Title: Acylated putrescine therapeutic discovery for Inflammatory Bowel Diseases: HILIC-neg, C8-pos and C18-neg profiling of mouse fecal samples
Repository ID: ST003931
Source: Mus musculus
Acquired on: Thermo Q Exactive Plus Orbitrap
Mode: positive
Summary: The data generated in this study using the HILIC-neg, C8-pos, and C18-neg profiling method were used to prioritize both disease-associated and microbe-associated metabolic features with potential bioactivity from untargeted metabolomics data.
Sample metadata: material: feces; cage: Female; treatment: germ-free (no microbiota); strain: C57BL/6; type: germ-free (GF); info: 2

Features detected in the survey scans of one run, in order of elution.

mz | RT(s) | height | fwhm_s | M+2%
446.421 | 452 | 5.8e5 | 3 | -
948.702 | 452 | 5.1e5 | 8 | -
395.368 | 452 | 4.8e5 | 3 | -
623.207 | 452 | 2.6e5 | 6 | -
716.528 | 452 | 1.1e6 | 7 | -
717.197 | 452 | 9.2e5 | 7 | -
410.387 | 452 | 4.3e5 | 4 | -
542.407 | 452 | 3.9e5 | 4 | -
442.405 | 452 | 3.7e5 | 4 | -
655.493 | 452 | 1.1e6 | 8 | -
731.204 | 452 | 9.3e5 | 9 | -
926.689 | 452 | 9.0e5 | 10 | -
624.807 | 452 | 6.5e5 | 8 | -
407.350 | 452 | 5.9e5 | 3 | -
553.413 | 452 | 3.7e5 | 7 | -
702.522 | 453 | 9.9e5 | 8 | -
449.376 | 453 | 7.6e5 | 4 | -
444.420 | 453 | 7.4e5 | 4 | -
622.705 | 453 | 5.5e5 | 6 | -
542.156 | 453 | 5.2e5 | 8 | -
611.448 | 453 | 4.8e5 | 6 | -
427.379 | 453 | 4.2e5 | 4 | -
530.898 | 453 | 3.1e5 | 10 | -
748.698 | 453 | 2.7e5 | 3 | -
716.863 | 453 | 1.3e6 | 9 | -
409.383 | 453 | 1.3e6 | 4 | -
600.692 | 453 | 5.8e5 | 7 | -
809.922 | 453 | 4.0e5 | 6 | -
809.253 | 453 | 3.5e5 | 7 | -
1038.659 | 453 | 2.8e5 | 3 | -
568.428 | 453 | 1.3e6 | 5 | -
701.853 | 453 | 1.2e6 | 9 | -
611.699 | 453 | 5.0e5 | 7 | -
600.943 | 453 | 4.4e5 | 8 | -
622.956 | 453 | 4.3e5 | 6 | -
824.597 | 453 | 2.9e5 | 7 | -
1043.763 | 453 | 2.3e5 | 5 | -
591.418 | 454 | 7.8e5 | 4 | -
567.421 | 454 | 6.5e5 | 13 | -
927.693 | 454 | 5.8e5 | 9 | -
702.856 | 454 | 4.5e5 | 8 | -
653.454 | 454 | 5.5e5 | 4 | -
611.950 | 454 | 4.3e5 | 7 | -
625.142 | 454 | 2.5e5 | 7 | -
531.149 | 454 | 4.9e5 | 7 | -
809.587 | 454 | 4.5e5 | 7 | -
1021.750 | 454 | 2.7e5 | 8 | -
681.242 | 454 | 2.5e5 | 6 | -
687.177 | 455 | 1.3e6 | 9 | -
589.686 | 455 | 5.5e5 | 9 | -
626.536 | 455 | 5.2e5 | 8 | -
794.577 | 455 | 4.3e5 | 6 | -
601.194 | 455 | 2.7e5 | 6 | -
1022.251 | 456 | 3.1e5 | 7 | -
631.492 | 456 | 1.1e6 | 4 | 7
780.571 | 456 | 4.4e5 | 9 | -
519.892 | 456 | 3.3e5 | 5 | -
765.226 | 456 | 6.4e5 | 9 | -
589.435 | 456 | 4.9e5 | 9 | -
485.361 | 456 | 2.3e5 | 5 | -
779.902 | 457 | 5.3e5 | 8 | -
520.143 | 457 | 2.8e5 | 10 | -
578.679 | 457 | 6.1e5 | 8 | -
641.354 | 457 | 6.2e5 | 4 | -
578.428 | 457 | 4.8e5 | 7 | -
766.229 | 457 | 3.1e5 | 7 | -
765.561 | 458 | 8.8e5 | 8 | -
780.236 | 458 | 6.8e5 | 9 | -
765.895 | 458 | 5.7e5 | 8 | -
673.506 | 458 | 4.6e5 | 9 | -
366.140 | 458 | 4.3e5 | 5 | -
659.229 | 458 | 3.0e5 | 7 | -
858.285 | 458 | 2.4e5 | 6 | -
544.510 | 458 | 9.5e5 | 4 | -
567.673 | 458 | 5.9e5 | 7 | -
999.737 | 458 | 3.3e5 | 9 | -
409.345 | 458 | 3.5e5 | 3 | -
673.840 | 458 | 2.2e5 | 8 | -
387.363 | 458 | 2.8e5 | 3 | -
567.924 | 459 | 4.3e5 | 7 | -
648.223 | 459 | 3.9e5 | 7 | -
610.381 | 459 | 2.6e5 | 3 | -
487.379 | 459 | 2.4e5 | 3 | -
673.171 | 459 | 1.1e6 | 9 | -
836.545 | 459 | 2.3e5 | 4 | -
750.551 | 459 | 8.9e5 | 8 | -
383.367 | 459 | 8.4e5 | 3 | -
395.368 | 459 | 4.3e5 | 4 | -
647.972 | 459 | 3.0e5 | 6 | -
607.493 | 459 | 2.5e5 | 5 | -
658.495 | 460 | 1.2e6 | 9 | -
591.499 | 460 | 4.1e5 | 8 | -
610.578 | 460 | 2.7e5 | 4 | -
640.588 | 460 | 2.5e5 | 5 | -
843.944 | 460 | 2.4e5 | 9 | -
843.276 | 460 | 2.2e5 | 7 | -
977.723 | 460 | 4.3e5 | 10 | -
636.965 | 460 | 4.3e5 | 6 | -
828.600 | 460 | 2.9e5 | 7 | -
843.610 | 460 | 2.7e5 | 7 | -
956.212 | 461 | 8.8e5 | 9 | -
556.666 | 461 | 7.3e5 | 7 | -
884.545 | 461 | 5.7e5 | 5 | 16
637.216 | 461 | 4.8e5 | 7 | -
418.426 | 461 | 1.2e6 | 3 | -
401.399 | 461 | 1.2e6 | 3 | -
736.544 | 461 | 9.0e5 | 7 | -
556.416 | 461 | 6.3e5 | 6 | -
556.531 | 461 | 5.4e5 | 5 | -
625.958 | 461 | 5.0e5 | 7 | -
637.466 | 461 | 4.7e5 | 5 | -
849.508 | 461 | 2.7e5 | 3 | -
735.875 | 461 | 1.1e6 | 7 | -
828.934 | 461 | 3.7e5 | 7 | -
762.505 | 461 | 2.4e5 | 4 | -
1095.299 | 461 | 2.3e5 | 7 | -
721.869 | 462 | 1.0e6 | 9 | -
572.525 | 462 | 1.0e6 | 4 | -
736.879 | 462 | 4.6e5 | 6 | -
626.711 | 462 | 3.0e5 | 6 | -
721.200 | 462 | 1.2e6 | 9 | -
814.259 | 462 | 5.5e5 | 7 | -
556.917 | 462 | 4.4e5 | 7 | -
684.996 | 462 | 2.3e5 | 3 | -
397.368 | 462 | 2.3e5 | 4 | -
626.209 | 462 | 5.9e5 | 6 | -
813.924 | 463 | 4.4e5 | 6 | -
438.347 | 463 | 3.2e5 | 4 | -
644.490 | 463 | 3.0e5 | 6 | -
615.454 | 463 | 6.1e5 | 5 | -
545.409 | 463 | 4.8e5 | 8 | -
814.594 | 463 | 4.0e5 | 7 | -
390.371 | 463 | 2.5e5 | 3 | -
955.710 | 463 | 8.4e5 | 9 | -
415.357 | 463 | 7.3e5 | 5 | -
1040.674 | 463 | 6.7e5 | 5 | 25
431.352 | 463 | 6.3e5 | 5 | -
445.424 | 463 | 5.7e5 | 6 | -
626.460 | 463 | 4.0e5 | 8 | -
604.698 | 463 | 3.4e5 | 6 | -
397.347 | 463 | 2.6e5 | 5 | -
707.863 | 463 | 2.3e5 | 8 | -
1081.701 | 463 | 9.8e5 | 4 | 28
545.660 | 463 | 6.3e5 | 8 | -
750.713 | 463 | 6.1e5 | 4 | 21
604.447 | 463 | 4.6e5 | 7 | -
534.904 | 463 | 3.3e5 | 8 | -
684.746 | 463 | 2.7e5 | 3 | -
1050.770 | 463 | 2.7e5 | 9 | -
615.203 | 464 | 6.5e5 | 6 | -
847.732 | 464 | 6.1e5 | 3 | 22
799.249 | 464 | 5.6e5 | 7 | -
451.334 | 464 | 5.5e5 | 4 | -
465.392 | 464 | 3.5e5 | 4 | -
447.383 | 464 | 3.5e5 | 4 | -
529.355 | 464 | 3.1e5 | 4 | -
829.269 | 464 | 2.8e5 | 8 | -
443.410 | 464 | 2.4e5 | 3 | -
648.443 | 464 | 7.1e5 | 3 | -
722.203 | 464 | 4.9e5 | 8 | -
799.918 | 464 | 4.9e5 | 6 | -
662.733 | 464 | 3.2e5 | 9 | -
614.952 | 464 | 6.0e5 | 5 | -
673.740 | 464 | 3.0e5 | 6 | -
706.525 | 464 | 1.3e6 | 8 | -
604.196 | 464 | 7.5e5 | 7 | -
603.946 | 464 | 5.8e5 | 7 | -
534.653 | 464 | 5.2e5 | 7 | -
673.487 | 464 | 3.0e5 | 4 | -
662.984 | 464 | 2.8e5 | 7 | -
593.190 | 465 | 7.4e5 | 7 | -
534.402 | 465 | 5.0e5 | 6 | -
800.253 | 465 | 2.6e5 | 6 | -
1051.273 | 465 | 2.4e5 | 8 | -
784.574 | 465 | 6.7e5 | 9 | -
799.584 | 465 | 5.6e5 | 9 | -
771.236 | 465 | 2.4e5 | 3 | -
444.442 | 465 | 1.1e6 | 4 | -
427.415 | 465 | 6.9e5 | 3 | -
592.939 | 465 | 5.7e5 | 8 | -
523.396 | 465 | 3.4e5 | 5 | -
1028.758 | 465 | 3.1e5 | 8 | -
692.853 | 466 | 6.7e5 | 7 | -
502.447 | 467 | 2.7e5 | 4 | -
582.184 | 467 | 7.4e5 | 8 | -
589.449 | 467 | 4.2e5 | 3 | -
523.647 | 467 | 3.7e5 | 7 | -
507.403 | 467 | 3.3e5 | 4 | -
678.510 | 467 | 3.2e5 | 12 | -
692.518 | 467 | 1.1e6 | 9 | -
581.933 | 467 | 6.2e5 | 8 | -
862.957 | 467 | 2.6e5 | 6 | -
641.222 | 467 | 2.6e5 | 10 | -
769.898 | 467 | 8.0e5 | 9 | -
640.971 | 468 | 4.1e5 | 7 | -
879.624 | 468 | 3.0e5 | 6 | -
651.476 | 468 | 2.8e5 | 7 | -
571.177 | 468 | 7.7e5 | 8 | -
651.727 | 468 | 4.4e5 | 8 | -
640.720 | 468 | 5.0e5 | 7 | -
582.434 | 468 | 5.0e5 | 8 | -
582.685 | 468 | 3.2e5 | 7 | -
409.347 | 468 | 2.6e5 | 5 | -
878.621 | 469 | 5.3e5 | 5 | -
1006.744 | 469 | 3.7e5 | 8 | -
657.508 | 469 | 3.5e5 | 7 | -
570.926 | 469 | 5.9e5 | 9 | -
847.948 | 470 | 2.3e5 | 6 | -
718.583 | 470 | 1.2e6 | 4 | 10
755.223 | 470 | 9.4e5 | 10 | -
985.233 | 470 | 7.8e5 | 10 | -
740.567 | 470 | 6.9e5 | 3 | 19
629.462 | 470 | 4.2e5 | 7 | -
560.421 | 470 | 5.0e5 | 8 | -
640.469 | 470 | 3.6e5 | 9 | -
523.602 | 470 | 3.5e5 | 5 | -
619.208 | 470 | 3.0e5 | 7 | -
629.714 | 470 | 6.3e5 | 7 | -
833.272 | 470 | 3.2e5 | 7 | -
848.616 | 470 | 2.5e5 | 8 | -
740.882 | 471 | 1.3e6 | 9 | -
443.410 | 471 | 1.1e6 | 5 | -
522.598 | 471 | 8.7e5 | 5 | -
560.170 | 471 | 6.5e5 | 9 | -
449.376 | 471 | 4.7e5 | 9 | -
663.836 | 471 | 3.5e5 | 7 | -
425.399 | 471 | 2.6e5 | 5 | -
630.215 | 471 | 2.4e5 | 8 | -
984.732 | 471 | 7.2e5 | 10 | 11
741.216 | 472 | 9.4e5 | 9 | -
409.383 | 472 | 6.4e5 | 5 | -
726.875 | 472 | 5.8e5 | 7 | -
655.492 | 472 | 5.1e5 | 5 | -
819.600 | 472 | 3.4e5 | 4 | -
1080.293 | 472 | 2.4e5 | 7 | -
581.455 | 472 | 6.9e5 | 9 | -
549.164 | 472 | 6.4e5 | 7 | -
594.507 | 472 | 5.8e5 | 3 | -
618.958 | 472 | 5.2e5 | 6 | -
818.597 | 472 | 4.1e5 | 7 | -
650.536 | 473 | 1.1e6 | 4 | -
804.255 | 473 | 7.1e5 | 7 | -
618.456 | 473 | 5.9e5 | 6 | -
559.919 | 473 | 5.8e5 | 8 | -
538.157 | 473 | 5.1e5 | 9 | -
819.265 | 473 | 4.5e5 | 7 | -
537.906 | 473 | 3.3e5 | 11 | -
688.250 | 473 | 3.0e5 | 6 | -
725.872 | 473 | 1.4e6 | 9 | -
572.526 | 473 | 1.2e6 | 3 | 10
740.546 | 473 | 9.2e5 | 6 | -
548.913 | 473 | 5.5e5 | 7 | -
804.590 | 473 | 4.9e5 | 7 | -
423.360 | 473 | 4.6e5 | 4 | -
629.964 | 473 | 4.2e5 | 9 | -
738.505 | 473 | 3.6e5 | 4 | -
582.458 | 473 | 3.0e5 | 8 | -
698.513 | 473 | 2.3e5 | 5 | -
427.394 | 473 | 2.3e5 | 5 | -
617.515 | 473 | 6.1e5 | 4 | -
607.450 | 473 | 5.9e5 | 8 | -
652.552 | 473 | 4.0e5 | 4 | -
677.243 | 473 | 2.9e5 | 6 | -
688.500 | 473 | 2.4e5 | 8 | -
607.700 | 474 | 8.3e5 | 7 | -
706.599 | 474 | 7.7e5 | 4 | 14
618.707 | 474 | 6.5e5 | 9 | -
712.200 | 474 | 6.3e5 | 7 | -
803.921 | 474 | 5.4e5 | 8 | -
538.408 | 474 | 3.4e5 | 8 | -
1058.782 | 474 | 2.3e5 | 7 | -
597.195 | 474 | 3.3e5 | 4 | -
727.210 | 474 | 2.4e5 | 4 | -
1083.716 | 474 | 8.0e5 | 3 | 20
701.608 | 474 | 5.2e5 | 4 | -
671.561 | 474 | 3.6e5 | 4 | -
666.488 | 474 | 3.6e5 | 7 | -
574.484 | 474 | 3.2e5 | 5 | -
657.158 | 474 | 2.5e5 | 7 | -
721.586 | 475 | 1.1e6 | 4 | 9
453.370 | 475 | 9.0e5 | 4 | -
401.378 | 475 | 7.6e5 | 4 | -
559.472 | 475 | 7.1e5 | 5 | -
446.371 | 475 | 6.2e5 | 5 | -
699.593 | 475 | 5.5e5 | 8 | -
664.375 | 475 | 2.8e5 | 3 | -
789.580 | 475 | 9.2e5 | 8 | -
481.383 | 475 | 7.0e5 | 3 | -
437.376 | 475 | 6.5e5 | 5 | -
279.232 | 475 | 5.7e5 | 5 | -
554.515 | 475 | 4.6e5 | 6 | -
804.924 | 475 | 3.8e5 | 6 | -
366.140 | 475 | 2.9e5 | 4 | -
697.859 | 475 | 2.6e5 | 9 | -
469.345 | 475 | 2.5e5 | 5 | -
432.419 | 475 | 2.3e5 | 3 | -
561.488 | 475 | 2.3e5 | 5 | -
454.373 | 475 | 3.1e5 | 4 | -
495.399 | 475 | 2.4e5 | 4 | -
596.694 | 476 | 7.8e5 | 9 | -
654.980 | 476 | 3.7e5 | 6 | -
527.401 | 476 | 2.8e5 | 8 | -
774.570 | 476 | 8.6e5 | 8 | -
602.513 | 476 | 7.9e5 | 4 | -
425.378 | 476 | 7.1e5 | 4 | -
452.363 | 476 | 6.4e5 | 7 | -
596.944 | 476 | 5.9e5 | 8 | -
536.504 | 476 | 3.3e5 | 3 | -
665.986 | 476 | 3.3e5 | 7 | -
676.505 | 476 | 3.1e5 | 4 | -
1057.779 | 476 | 2.8e5 | 6 | -
1036.768 | 476 | 2.7e5 | 8 | -
447.360 | 476 | 2.6e5 | 6 | -
395.368 | 476 | 8.5e5 | 4 | -
789.914 | 476 | 7.3e5 | 7 | -
586.189 | 476 | 3.8e5 | 7 | -
789.246 | 477 | 7.1e5 | 8 | -
628.552 | 477 | 4.9e5 | 3 | -
666.237 | 477 | 4.1e5 | 7 | -
748.594 | 477 | 2.7e5 | 2 | -
732.615 | 477 | 2.3e5 | 5 | -
759.895 | 477 | 9.9e5 | 8 | -
775.239 | 477 | 7.9e5 | 8 | -
734.630 | 477 | 7.5e5 | 7 | 15
1035.766 | 477 | 2.7e5 | 8 | -
426.381 | 477 | 2.6e5 | 4 | -
697.524 | 477 | 7.0e5 | 8 | -
585.436 | 477 | 6.8e5 | 7 | -
1014.254 | 477 | 6.5e5 | 9 | -
596.443 | 477 | 6.2e5 | 8 | -
526.900 | 477 | 2.6e5 | 7 | -
852.954 | 477 | 3.5e5 | 7 | -
681.579 | 477 | 2.6e5 | 6 | -
676.170 | 477 | 2.3e5 | 6 | -
585.687 | 478 | 8.2e5 | 6 | -
599.504 | 478 | 5.5e5 | 5 | -
655.231 | 478 | 5.1e5 | 7 | -
515.893 | 478 | 3.2e5 | 7 | -
548.504 | 478 | 2.5e5 | 4 | -
774.905 | 478 | 1.1e6 | 8 | -
644.224 | 478 | 6.3e5 | 7 | -
575.182 | 478 | 3.1e5 | 6 | -
585.938 | 478 | 6.2e5 | 6 | -
643.973 | 478 | 5.0e5 | 7 | -
853.288 | 478 | 2.7e5 | 7 | -
852.619 | 478 | 2.5e5 | 8 | -
574.430 | 478 | 6.6e5 | 8 | -
746.223 | 478 | 5.1e5 | 9 | -
655.732 | 478 | 2.5e5 | 6 | -
574.681 | 479 | 9.2e5 | 7 | -
563.674 | 479 | 7.0e5 | 9 | -
516.144 | 479 | 2.7e5 | 6 | -
859.534 | 479 | 2.6e5 | 5 | -
411.363 | 479 | 9.6e5 | 4 | -
632.967 | 479 | 5.3e5 | 6 | -
1013.752 | 479 | 5.1e5 | 8 | -
719.571 | 479 | 4.6e5 | 4 | -
682.849 | 479 | 9.4e5 | 9 | -
633.217 | 479 | 6.6e5 | 7 | -
876.561 | 479 | 5.7e5 | 5 | 21
760.898 | 479 | 5.6e5 | 8 | -
560.505 | 479 | 1.0e6 | 4 | 11
574.931 | 479 | 6.0e5 | 6 | -
689.560 | 479 | 5.1e5 | 3 | -
636.497 | 479 | 3.5e5 | 3 | -
683.183 | 480 | 3.6e5 | 7 | -
527.150 | 480 | 2.4e5 | 11 | -
837.944 | 480 | 3.3e5 | 7 | -
542.494 | 480 | 3.1e5 | 3 | -
564.176 | 480 | 2.9e5 | 8 | -
745.219 | 481 | 1.2e6 | 9 | -
582.487 | 481 | 7.2e5 | 4 | -
563.925 | 481 | 5.8e5 | 7 | -
1014.755 | 481 | 3.9e5 | 9 | -
621.960 | 481 | 6.2e5 | 6 | -
823.269 | 481 | 4.3e5 | 8 | -
622.713 | 481 | 2.9e5 | 8 | -
622.211 | 481 | 7.8e5 | 9 | -
238.068 | 481 | 5.2e5 | 135 | -
692.525 | 481 | 2.8e5 | 3 | -
838.613 | 481 | 3.4e5 | 7 | -
745.888 | 482 | 1.0e6 | 10 | -
742.539 | 482 | 6.4e5 | 5 | 15
680.748 | 482 | 2.7e5 | 9 | -
1087.301 | 482 | 2.3e5 | 7 | -
306.277 | 482 | 7.4e5 | 30 | -
563.423 | 482 | 6.4e5 | 7 | -
611.455 | 482 | 5.8e5 | 9 | -
823.938 | 482 | 4.1e5 | 9 | -
237.075 | 482 | 1.2e6 | 134 | -
823.603 | 482 | 6.0e5 | 8 | -
809.262 | 482 | 5.4e5 | 7 | -
278.246 | 482 | 3.7e5 | 30 | -
550.418 | 482 | 2.3e5 | 8 | -
665.656 | 483 | 5.2e5 | 4 | -
611.204 | 483 | 8.5e5 | 8 | -
808.928 | 483 | 6.9e5 | 7 | -
552.668 | 483 | 6.6e5 | 9 | -
610.954 | 483 | 6.1e5 | 9 | -
731.213 | 484 | 1.0e6 | 10 | -
